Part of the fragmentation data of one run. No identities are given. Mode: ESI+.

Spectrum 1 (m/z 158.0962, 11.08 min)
76.933 32
90.976 456
106.902 29
158.096 999

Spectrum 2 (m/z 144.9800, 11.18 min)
62.929 204
103.955 106
121.966 999
144.982 59

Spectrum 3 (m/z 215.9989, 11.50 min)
87.977 999
173.988 528

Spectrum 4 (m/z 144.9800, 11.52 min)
62.929 161
103.955 116
121.966 999
144.982 61

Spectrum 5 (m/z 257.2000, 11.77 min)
80.948 65
120.987 88
140.068 404
194.029 47
257.200 999

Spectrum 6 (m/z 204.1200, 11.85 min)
72.937 79
112.967 133
113.963 999
130.977 36
131.974 354
154.990 74

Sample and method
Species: Rattus norvegicus
Instrument: Q Exactive
Sample: setting: site MI; method: C18 reverse phase, positive mode, Q Exactive; material: cecum; extract: 50% MeOH
Title: CMI - SEED - Cecum Metabolomics
Keywords: rat, cecum, SEED, CMI
Accession: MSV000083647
